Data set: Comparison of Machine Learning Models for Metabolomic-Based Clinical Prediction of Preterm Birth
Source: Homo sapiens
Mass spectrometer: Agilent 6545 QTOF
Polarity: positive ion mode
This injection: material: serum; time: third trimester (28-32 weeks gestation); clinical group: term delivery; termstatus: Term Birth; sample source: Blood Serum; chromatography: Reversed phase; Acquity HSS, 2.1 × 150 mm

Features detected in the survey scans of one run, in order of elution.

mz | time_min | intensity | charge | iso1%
197.078 | 3.84 | 3.2e3 | 1 | 9
240.121 | 3.84 | 1.1e3 | - | -
97.065 | 3.84 | 5.6e2 | - | -
182.034 | 3.84 | 1.6e3 | - | -
169.133 | 3.84 | 1.2e3 | - | -
291.131 | 3.84 | 1.1e3 | - | -
111.080 | 3.84 | 7.9e2 | - | -
483.256 | 3.85 | 4.2e3 | 1 | 23
269.126 | 3.85 | 2.7e3 | 1 | 29
188.070 | 3.85 | 2.5e3 | 1 | 14
160.053 | 3.85 | 1.3e3 | - | -
243.083 | 3.85 | 1.0e3 | - | -
333.114 | 3.85 | 8.8e2 | - | -
290.158 | 3.85 | 5.5e2 | - | -
361.172 | 3.85 | 1.3e3 | - | -
294.132 | 3.85 | 9.2e2 | - | -
307.127 | 3.85 | 9.0e2 | - | -
225.073 | 3.86 | 2.7e3 | 1 | 13
490.251 | 3.86 | 1.0e3 | - | -
168.018 | 3.86 | 9.1e2 | - | -
575.303 | 3.86 | 7.2e2 | - | -
389.177 | 3.86 | 1.6e3 | - | -
505.301 | 3.87 | 2.9e3 | 1 | 27
524.283 | 3.87 | 1.4e3 | 1 | 31
295.078 | 3.87 | 6.8e2 | - | -
90.507 | 3.88 | 9.0e2 | - | -
142.976 | 3.88 | 8.9e2 | - | -
195.063 | 3.88 | 8.7e2 | - | -
408.248 | 3.88 | 6.2e2 | - | -
123.116 | 3.88 | 6.6e2 | - | -
224.163 | 3.89 | 1.4e3 | - | -
281.133 | 3.89 | 6.6e2 | - | -
171.065 | 3.89 | 1.6e3 | - | -
138.091 | 3.89 | 1.5e3 | - | -
250.083 | 3.89 | 8.1e2 | - | -
242.175 | 3.90 | 4.2e3 | 1 | 16
299.146 | 3.90 | 1.3e3 | - | -
256.024 | 3.90 | 7.7e2 | - | -
433.207 | 3.90 | 7.5e2 | - | -
194.079 | 3.90 | 7.5e2 | - | -
104.536 | 3.90 | 6.8e2 | - | -
191.044 | 3.90 | 5.9e2 | - | -
233.126 | 3.91 | 3.5e3 | - | -
529.293 | 3.91 | 2.4e3 | 1 | 20
330.178 | 3.91 | 2.2e3 | 1 | 20
208.094 | 3.91 | 1.6e3 | - | -
179.127 | 3.91 | 1.1e3 | - | -
258.206 | 3.91 | 8.8e2 | - | -
240.158 | 3.91 | 6.1e2 | - | -
280.123 | 3.92 | 8.8e2 | - | -
360.188 | 3.92 | 7.2e2 | - | -
144.102 | 3.92 | 2.6e3 | - | -
338.193 | 3.92 | 1.2e3 | - | -
88.039 | 3.92 | 9.2e2 | - | -
437.224 | 3.92 | 6.6e2 | - | -
147.041 | 3.93 | 2.0e3 | - | -
125.107 | 3.93 | 1.3e3 | - | -
128.070 | 3.93 | 6.8e2 | - | -
215.023 | 3.93 | 6.5e2 | - | -
214.007 | 3.94 | 2.8e3 | - | -
194.117 | 3.94 | 2.4e3 | 1 | 17
521.295 | 3.94 | 2.0e3 | 1 | 30
122.097 | 3.94 | 1.6e3 | - | -
125.541 | 3.94 | 1.5e3 | - | -
191.029 | 3.94 | 1.0e3 | - | -
386.153 | 3.94 | 6.9e2 | - | -
206.079 | 3.94 | 6.3e2 | - | -
352.222 | 3.94 | 5.7e2 | - | -
289.125 | 3.94 | 3.5e3 | 1 | 11
445.229 | 3.94 | 3.3e3 | - | -
178.084 | 3.94 | 2.1e3 | - | -
413.215 | 3.94 | 5.8e2 | - | -
265.154 | 3.95 | 3.1e3 | 1 | 16
225.159 | 3.95 | 1.3e3 | - | -
146.055 | 3.95 | 7.3e2 | - | -
247.078 | 3.95 | 6.2e2 | - | -
404.214 | 3.95 | 4.3e3 | 1 | 22
176.068 | 3.95 | 2.6e3 | - | -
344.227 | 3.95 | 2.5e3 | - | -
255.169 | 3.95 | 2.4e3 | - | -
488.271 | 3.95 | 1.4e3 | 1 | 32
327.200 | 3.95 | 1.1e3 | - | -
256.116 | 3.95 | 9.2e2 | - | -
124.076 | 3.95 | 8.9e2 | - | -
182.115 | 3.95 | 8.0e2 | - | -
345.177 | 3.96 | 2.9e3 | 1 | 19
202.047 | 3.96 | 2.2e3 | - | -
303.132 | 3.96 | 7.4e2 | - | -
145.035 | 3.96 | 6.1e2 | - | -
170.081 | 3.96 | 1.0e3 | - | -
263.073 | 3.96 | 8.4e2 | - | -
499.251 | 3.97 | 2.3e3 | - | -
409.202 | 3.97 | 1.1e3 | - | -
203.029 | 3.97 | 1.0e3 | - | -
147.031 | 3.97 | 9.9e2 | - | -
211.057 | 3.97 | 7.3e2 | - | -
320.124 | 3.97 | 6.6e2 | - | -
269.185 | 3.97 | 6.0e2 | - | -
478.251 | 3.98 | 2.1e3 | - | -
183.100 | 3.98 | 1.4e3 | - | -
548.292 | 3.98 | 8.0e2 | - | -
632.363 | 3.98 | 5.7e2 | - | -
654.346 | 3.99 | 2.9e3 | 1 | 30
543.277 | 3.99 | 2.5e3 | - | -
183.063 | 3.99 | 1.5e3 | - | -
686.371 | 3.99 | 6.7e2 | - | -
500.253 | 3.99 | 5.7e2 | - | -
543.306 | 3.99 | 7.3e2 | - | -
388.219 | 4.00 | 3.4e3 | - | -
151.073 | 4.00 | 2.5e3 | - | -
557.293 | 4.00 | 1.0e3 | - | -
471.256 | 4.00 | 6.1e2 | - | -
657.364 | 4.00 | 3.2e3 | - | -
764.429 | 4.00 | 1.6e3 | - | -
189.014 | 4.00 | 1.2e3 | - | -
113.096 | 4.00 | 8.5e2 | - | -
427.229 | 4.00 | 7.6e2 | - | -
158.048 | 4.00 | 7.5e2 | - | -
559.308 | 4.01 | 2.9e3 | 1 | 28
179.068 | 4.01 | 2.0e3 | - | -
199.058 | 4.01 | 1.2e3 | - | -
386.204 | 4.01 | 2.6e3 | 1 | 22
350.173 | 4.01 | 2.0e3 | - | -
255.119 | 4.01 | 1.7e3 | - | -
305.147 | 4.01 | 1.3e3 | - | -
335.158 | 4.01 | 8.3e2 | - | -
603.334 | 4.01 | 7.0e2 | - | -
473.271 | 4.01 | 5.8e2 | - | -
239.089 | 4.02 | 2.7e3 | - | -
390.247 | 4.02 | 2.5e3 | 1 | 17
301.151 | 4.02 | 9.4e2 | - | -
444.245 | 4.02 | 7.5e2 | - | -
631.329 | 4.02 | 5.7e2 | - | -
728.382 | 4.02 | 1.7e3 | 1 | 40
290.158 | 4.02 | 8.2e2 | - | -
385.143 | 4.02 | 6.8e2 | - | -
204.099 | 4.02 | 5.5e2 | - | -
700.388 | 4.03 | 4.3e3 | 1 | 34
307.162 | 4.03 | 8.5e2 | - | -
176.105 | 4.03 | 6.1e2 | - | -
192.101 | 4.04 | 1.3e3 | - | -
196.058 | 4.04 | 2.4e3 | - | -
667.377 | 4.04 | 1.3e3 | - | -
156.102 | 4.04 | 1.2e3 | - | -
257.099 | 4.04 | 9.9e2 | - | -
253.162 | 4.04 | 6.3e2 | - | -
317.154 | 4.04 | 5.8e2 | - | -
536.270 | 4.05 | 6.7e2 | - | -
251.088 | 4.05 | 6.7e2 | - | -
167.068 | 4.05 | 2.7e3 | - | -
213.073 | 4.06 | 1.6e3 | - | -
190.084 | 4.06 | 1.1e3 | - | -
308.688 | 4.06 | 1.1e3 | 2 | 44
152.107 | 4.06 | 5.6e2 | - | -
463.290 | 4.07 | 1.3e3 | 1 | 26
260.185 | 4.07 | 7.4e2 | - | -
97.065 | 4.07 | 6.5e2 | - | -
524.283 | 4.08 | 2.5e3 | 1 | 29
100.076 | 4.08 | 1.8e3 | - | -
433.202 | 4.08 | 1.7e3 | 1 | 20
293.185 | 4.08 | 1.5e3 | 1 | 25
169.084 | 4.08 | 9.5e2 | - | -
184.169 | 4.08 | 7.5e2 | - | -
331.135 | 4.08 | 5.5e2 | - | -
616.368 | 4.09 | 1.9e3 | 1 | 40
211.058 | 4.09 | 1.2e3 | - | -
327.661 | 4.09 | 6.1e2 | - | -
209.078 | 4.09 | 4.1e3 | 1 | 10
243.120 | 4.09 | 2.9e3 | 1 | 14
542.301 | 4.09 | 2.4e3 | - | -
115.041 | 4.09 | 1.8e3 | - | -
753.448 | 4.09 | 1.2e3 | 1 | 40
519.315 | 4.09 | 6.6e2 | - | -
336.667 | 4.09 | 6.1e2 | - | -
165.049 | 4.09 | 5.8e2 | - | -
275.080 | 4.10 | 2.1e3 | - | -
377.140 | 4.10 | 8.9e2 | - | -
191.127 | 4.10 | 6.8e2 | - | -
633.365 | 4.10 | 5.5e2 | - | -
128.107 | 4.10 | 6.9e2 | - | -
658.367 | 4.10 | 6.1e2 | - | -
414.199 | 4.10 | 6.0e2 | - | -
168.072 | 4.10 | 5.6e2 | - | -
259.115 | 4.11 | 2.9e3 | 1 | 12
441.246 | 4.11 | 2.3e3 | 1 | 28
316.686 | 4.11 | 1.0e3 | - | -
398.204 | 4.11 | 9.4e2 | - | -
335.658 | 4.11 | 9.2e2 | - | -
113.024 | 4.11 | 6.0e2 | - | -
594.324 | 4.11 | 2.8e3 | 1 | 30
289.125 | 4.11 | 2.3e3 | - | -
632.364 | 4.11 | 1.4e3 | - | -
211.144 | 4.11 | 1.1e3 | - | -
255.084 | 4.12 | 2.1e3 | - | -
289.151 | 4.12 | 1.3e3 | - | -
237.073 | 4.12 | 6.9e2 | - | -
264.125 | 4.13 | 1.1e3 | - | -
601.319 | 4.13 | 1.0e3 | - | -
129.090 | 4.13 | 6.9e2 | - | -
472.240 | 4.13 | 1.0e3 | 1 | 25
